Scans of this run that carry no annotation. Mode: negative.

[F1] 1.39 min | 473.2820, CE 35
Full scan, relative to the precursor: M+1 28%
61.9870 1
149.9611 1
205.1594 7
219.2523 3
311.1679 1
348.1047 1
379.3882 1
423.9490 1
457.2509 4
473.2830 100

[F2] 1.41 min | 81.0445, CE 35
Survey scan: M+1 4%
64.0181 6
65.0134 17
81.0447 100

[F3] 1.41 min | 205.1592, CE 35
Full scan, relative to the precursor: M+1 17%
56.9946 4
59.9841 1
166.0537 4
189.1282 1
205.1594 100

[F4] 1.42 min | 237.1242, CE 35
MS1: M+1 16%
150.1276 1
179.0983 1
179.1075 1
193.1342 6
237.1244 100

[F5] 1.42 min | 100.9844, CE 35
56.9946 100
57.0335 35
58.0286 64
60.9919 97
61.0695 28
65.0123 33
65.8901 26
74.9926 78
84.9500 45

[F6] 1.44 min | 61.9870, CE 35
61.9872 100
61.9952 23

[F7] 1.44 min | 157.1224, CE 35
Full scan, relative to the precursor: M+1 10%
65.0134 1
66.0086 1
74.9927 3
78.9723 2
79.9800 3
90.9702 10
92.0494 13
93.0528 25
130.0401 3
157.1226 100

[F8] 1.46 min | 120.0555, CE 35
61.9872 17
68.9056 4
68.9280 3
71.8917 4
79.9562 4
82.0294 3
120.0556 100

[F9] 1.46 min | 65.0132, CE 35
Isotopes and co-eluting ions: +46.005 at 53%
64.0055 2
64.9692 1
65.0133 100

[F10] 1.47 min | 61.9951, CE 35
61.9872 100
61.9952 24

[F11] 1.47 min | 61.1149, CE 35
60.9919 100

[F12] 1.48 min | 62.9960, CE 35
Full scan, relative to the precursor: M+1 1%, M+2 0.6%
60.9919 1
62.9962 100

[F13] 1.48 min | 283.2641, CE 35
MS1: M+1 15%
283.2644 100

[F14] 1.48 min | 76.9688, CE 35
59.9661 3
59.9841 7
76.9689 100

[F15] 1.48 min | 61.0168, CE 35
60.9919 100

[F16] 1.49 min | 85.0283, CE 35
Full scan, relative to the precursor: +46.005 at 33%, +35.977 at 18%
59.0590 5
68.9193 5
69.0500 4
85.0283 100

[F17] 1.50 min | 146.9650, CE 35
61.9872 100
119.0239 3

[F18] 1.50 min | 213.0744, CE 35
63.9613 9
64.9691 20
92.0494 3
93.0528 3
136.0429 3
141.0006 4
142.0043 5
147.1000 7
149.1156 11
213.0781 100

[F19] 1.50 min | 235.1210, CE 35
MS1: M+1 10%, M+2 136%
177.0914 33
190.0990 2
207.1388 3
216.1026 1
217.0866 4
217.1102 4
218.0945 13
220.0977 6
220.1464 2
235.1213 100

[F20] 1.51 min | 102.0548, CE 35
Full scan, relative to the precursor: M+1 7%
61.9872 38
73.0283 76
74.7006 4
77.8174 4
86.6985 4
98.5416 5
102.0549 100

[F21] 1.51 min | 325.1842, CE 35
183.0115 18
184.0194 3
197.0279 1
216.0089 1
325.1845 100

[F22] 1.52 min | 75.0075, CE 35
53.4601 3
57.8672 3
59.9661 20
68.6076 4
71.4073 3
75.0076 100

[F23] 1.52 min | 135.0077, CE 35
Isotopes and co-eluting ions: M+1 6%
65.0021 4
91.0178 100
135.0078 10

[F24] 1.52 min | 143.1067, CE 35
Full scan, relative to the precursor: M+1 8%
52.9739 2
76.9901 5
99.9246 4
111.8837 2
116.0238 2
117.9854 2
125.0494 2
143.1068 100

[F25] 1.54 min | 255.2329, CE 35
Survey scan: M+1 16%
255.2330 100

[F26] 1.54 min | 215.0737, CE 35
65.9571 9
66.9649 20
93.0528 4
138.0387 3
142.9964 4
143.9998 5
144.0083 3
147.1000 7
149.1157 12
215.0738 100

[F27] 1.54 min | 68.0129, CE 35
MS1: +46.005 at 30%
50.0024 35
52.8658 1
55.3022 1
56.8276 1
60.8141 2
65.9973 3
68.0130 100

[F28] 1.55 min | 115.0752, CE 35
71.0128 6
71.0491 6
73.0396 11
96.8719 3
97.9303 5
115.0754 100

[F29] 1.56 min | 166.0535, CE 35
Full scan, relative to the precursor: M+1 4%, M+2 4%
79.9562 48
80.9640 4
166.0536 100

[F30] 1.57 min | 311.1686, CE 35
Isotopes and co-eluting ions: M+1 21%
56.9946 1
166.0538 1
183.0115 17
184.0193 4
188.9389 2
197.0274 1
204.9128 1
206.9491 1
216.0091 1
311.1689 100

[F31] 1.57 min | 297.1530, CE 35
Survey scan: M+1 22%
105.1300 1
113.9491 1
149.1313 1
170.0041 1
182.9335 1
183.0116 16
184.0193 5
216.0097 2
230.0252 1
297.1531 100

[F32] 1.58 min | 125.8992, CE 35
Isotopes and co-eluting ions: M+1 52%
65.7208 4
65.7338 3
68.3266 3
82.7097 3
88.7325 3
97.0239 3
125.8987 100

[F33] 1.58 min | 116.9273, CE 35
73.0283 4
90.0087 2
99.9246 21
116.9275 100

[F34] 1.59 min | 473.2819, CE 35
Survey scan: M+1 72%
61.9873 1
77.9240 1
180.7872 1
205.1593 6
219.2534 2
252.9089 1
294.3466 1
457.2519 4
473.2830 100

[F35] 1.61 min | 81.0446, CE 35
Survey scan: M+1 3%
64.0181 5
65.0134 21
81.0447 100

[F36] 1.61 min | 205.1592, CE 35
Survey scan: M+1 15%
56.9947 4
59.9842 1
79.9562 1
166.0538 4
189.1284 1
205.1596 100

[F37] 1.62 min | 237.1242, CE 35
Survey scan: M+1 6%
55.0075 1
150.1278 1
167.9189 1
179.1072 1
193.1341 7
237.1244 100

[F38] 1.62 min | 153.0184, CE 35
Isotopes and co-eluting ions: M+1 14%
91.0177 55
96.9588 3
109.0282 2
135.0078 43
153.0184 100

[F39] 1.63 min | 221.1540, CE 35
56.9945 1
71.0490 1
124.1235 1
127.0754 1
151.0753 1
154.9465 1
164.0837 1
171.9618 1
207.1387 2
221.1545 100

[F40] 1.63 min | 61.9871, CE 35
61.9872 100
61.9952 25

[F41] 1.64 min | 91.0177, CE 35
50.0024 62
51.9808 3
59.0126 6
59.9661 15
64.0180 10
65.0021 37
65.0133 5
74.9896 100
75.9610 10
91.0209 33

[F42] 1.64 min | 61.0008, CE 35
60.9919 100

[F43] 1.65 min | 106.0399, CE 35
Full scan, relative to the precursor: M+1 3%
64.0181 11
65.0133 14
69.0549 1
79.0290 1
106.0400 100

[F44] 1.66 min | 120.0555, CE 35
61.9872 4
65.0133 3
65.9973 4
76.0447 1
79.0290 4
93.0082 2
120.0557 100

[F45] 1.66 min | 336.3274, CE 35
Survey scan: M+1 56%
58.0286 5
191.8913 1
227.0242 1
272.0958 2
274.8802 2
326.3920 1
336.3274 100

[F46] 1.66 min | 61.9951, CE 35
61.9872 100
61.9952 26

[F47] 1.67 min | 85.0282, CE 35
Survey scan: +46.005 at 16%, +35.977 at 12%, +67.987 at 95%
54.0446 5
60.9094 5
65.9823 5
66.0007 4
72.0309 4
74.9213 5
85.0283 100

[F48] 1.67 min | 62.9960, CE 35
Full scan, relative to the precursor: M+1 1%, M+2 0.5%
62.9962 100

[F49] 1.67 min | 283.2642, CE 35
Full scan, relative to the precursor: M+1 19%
283.2643 100

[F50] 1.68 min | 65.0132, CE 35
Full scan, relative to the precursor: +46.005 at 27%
50.9291 1
65.0133 100

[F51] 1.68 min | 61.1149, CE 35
60.9919 100

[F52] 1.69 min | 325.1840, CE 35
68.9617 1
69.0152 1
159.7970 1
171.0002 1
183.0116 15
184.0194 3
197.0272 1
225.7788 1
234.1280 1
325.1847 100

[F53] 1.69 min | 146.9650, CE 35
60.9740 3
61.9872 100
119.0240 3
121.0316 35

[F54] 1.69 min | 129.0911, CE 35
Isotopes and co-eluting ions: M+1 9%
50.6456 1
62.7926 2
66.1008 1
71.2032 1
74.2911 1
77.7233 2
81.0359 2
88.9857 1
90.2826 1
129.0910 100

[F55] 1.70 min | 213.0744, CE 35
63.9613 10
64.9691 20
92.0494 3
93.0528 3
136.0429 3
141.0006 4
142.0042 5
147.1000 7
149.1157 12
213.0782 100

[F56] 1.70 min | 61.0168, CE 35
60.9919 100

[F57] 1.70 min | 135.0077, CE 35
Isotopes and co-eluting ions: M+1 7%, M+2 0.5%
65.0021 4
91.0178 100
135.0078 14

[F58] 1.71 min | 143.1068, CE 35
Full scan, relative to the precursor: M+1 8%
76.9902 1
85.0769 1
99.0803 1
99.9247 2
143.1069 100

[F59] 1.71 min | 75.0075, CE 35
53.1794 4
59.7598 5
59.9661 23
64.8902 4
65.3533 4
70.9923 6
72.9920 4
75.0076 100

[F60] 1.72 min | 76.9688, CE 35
59.9661 3
59.9841 7
76.9689 100

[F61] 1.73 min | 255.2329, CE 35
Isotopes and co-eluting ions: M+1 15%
255.2330 100

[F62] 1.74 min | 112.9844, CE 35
68.9946 100
112.9845 5

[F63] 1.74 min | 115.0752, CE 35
68.9945 8
71.0127 7
71.0491 11
73.0396 9
97.9301 6
115.0754 100

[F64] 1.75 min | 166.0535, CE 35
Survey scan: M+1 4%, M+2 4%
79.9562 46
80.9640 4
166.0537 100

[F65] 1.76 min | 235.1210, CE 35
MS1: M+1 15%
177.0914 33
190.0994 2
207.1387 3
216.1915 4
217.0867 4
217.1101 5
218.0946 15
220.0975 6
220.1467 3
235.1213 100

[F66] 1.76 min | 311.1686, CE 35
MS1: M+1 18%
61.9872 1
166.0538 1
183.0116 17
184.0195 4
188.9388 2
197.0273 1
206.9497 1
216.0095 1
221.2073 2
311.1690 100

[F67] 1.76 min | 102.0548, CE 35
61.9872 23
73.0283 65
97.9639 4
102.0549 100

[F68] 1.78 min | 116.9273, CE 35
73.0282 4
73.8770 1
90.0085 1
99.9246 19
116.9274 100

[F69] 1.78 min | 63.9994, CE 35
63.9613 2
63.9914 100
63.9995 31

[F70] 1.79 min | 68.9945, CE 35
68.9946 100
69.0164 1

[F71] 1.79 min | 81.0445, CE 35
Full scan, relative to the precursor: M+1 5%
64.0181 5
65.0133 20
81.0446 100

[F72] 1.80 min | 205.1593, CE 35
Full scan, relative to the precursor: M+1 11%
56.9946 2
166.0536 3
189.1280 1
205.1594 100

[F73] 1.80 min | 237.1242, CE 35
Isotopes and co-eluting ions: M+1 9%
61.9872 1
100.0107 1
144.9005 1
150.1280 1
160.1954 1
179.1067 1
193.1340 6
237.1243 100

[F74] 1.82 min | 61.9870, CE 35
61.9872 100
61.9952 27

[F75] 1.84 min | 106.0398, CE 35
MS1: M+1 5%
64.0181 10
65.0133 15
75.9193 1
78.9019 1
106.0399 100

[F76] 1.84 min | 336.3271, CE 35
58.0286 5
85.0017 2
103.9804 1
318.8883 2
336.3277 100

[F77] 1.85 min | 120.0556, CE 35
55.9920 3
58.0026 3
65.9972 4
79.9559 4
93.0334 4
114.1275 3
120.0556 100

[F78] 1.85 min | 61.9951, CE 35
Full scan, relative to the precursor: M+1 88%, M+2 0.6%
61.9872 100
61.9952 28

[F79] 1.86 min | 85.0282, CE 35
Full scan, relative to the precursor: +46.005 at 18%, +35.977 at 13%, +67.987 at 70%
66.0249 6
85.0283 100

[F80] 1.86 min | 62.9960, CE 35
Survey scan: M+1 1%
60.9919 1
62.9962 100

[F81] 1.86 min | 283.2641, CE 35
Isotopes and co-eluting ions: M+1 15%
283.2643 100

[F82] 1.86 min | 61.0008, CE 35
60.9919 100

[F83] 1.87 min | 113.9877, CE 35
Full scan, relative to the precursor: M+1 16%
56.0565 3
68.9946 100
69.9979 85
72.0079 6
113.9880 10

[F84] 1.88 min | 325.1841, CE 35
86.0138 1
147.1395 1
183.0116 16
184.0194 3
216.0104 1
239.1193 1
253.8587 1
307.1448 1
319.3329 1
325.1846 100

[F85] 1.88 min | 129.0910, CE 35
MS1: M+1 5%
74.4898 2
74.5454 1
103.6335 2
104.1365 2
129.0911 100

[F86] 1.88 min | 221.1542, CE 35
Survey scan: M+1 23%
71.0490 1
121.0284 1
127.0754 1
164.0837 1
207.1387 1
221.1544 100

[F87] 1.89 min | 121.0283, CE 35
56.0408 4
65.9974 27
93.0334 28
94.9920 5
121.0285 100

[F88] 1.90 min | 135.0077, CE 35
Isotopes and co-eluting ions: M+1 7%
65.0021 4
91.0178 100
135.0078 14

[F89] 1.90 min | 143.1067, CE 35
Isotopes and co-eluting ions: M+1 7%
63.0894 1
73.9137 1
76.9902 1
99.9248 3
115.1085 1
143.1068 100

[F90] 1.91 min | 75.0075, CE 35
57.7163 4
59.9661 16
75.0076 100

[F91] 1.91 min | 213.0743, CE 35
63.9613 10
64.9691 21
92.0494 3
93.0527 4
136.0428 3
141.0007 4
142.0042 4
147.1000 7
149.1156 12
213.0781 100

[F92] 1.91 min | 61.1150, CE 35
60.9919 100

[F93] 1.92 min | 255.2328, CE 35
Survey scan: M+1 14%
214.5208 1
255.2330 100

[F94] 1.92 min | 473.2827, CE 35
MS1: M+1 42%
61.0005 1
79.0609 1
205.1595 7
233.1501 1
234.2523 1
249.1867 1
360.2369 1
373.4467 1
457.2523 4
473.2830 100

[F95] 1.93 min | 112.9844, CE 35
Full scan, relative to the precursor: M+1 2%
68.9946 100
112.9846 5

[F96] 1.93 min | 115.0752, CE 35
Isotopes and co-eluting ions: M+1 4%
68.9946 3
71.0490 1
73.0396 1
115.0754 100

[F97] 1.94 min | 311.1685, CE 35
63.0566 1
77.9324 1
83.9439 1
164.8323 1
183.0115 18
184.0190 2
188.9388 1
216.0097 2
252.1253 1
311.1689 100

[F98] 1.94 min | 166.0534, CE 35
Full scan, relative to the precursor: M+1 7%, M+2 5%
79.9562 48
80.9640 4
166.0536 100

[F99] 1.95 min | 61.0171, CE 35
60.9919 100

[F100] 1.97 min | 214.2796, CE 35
64.9691 13
65.9571 50
66.9649 100
92.0494 28
138.0386 21
142.9964 39
146.0966 40
148.1123 64
150.1189 8
158.0075 17

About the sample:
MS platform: Q Exactive
This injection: run type: standard; material: standard mix of compounds in water; method: HILIC negative mode DDA; sample source: Standards; chromatography: HILIC; SeQuant ZIC- pHILIC (150 x 2.1mm,5um)
Dataset: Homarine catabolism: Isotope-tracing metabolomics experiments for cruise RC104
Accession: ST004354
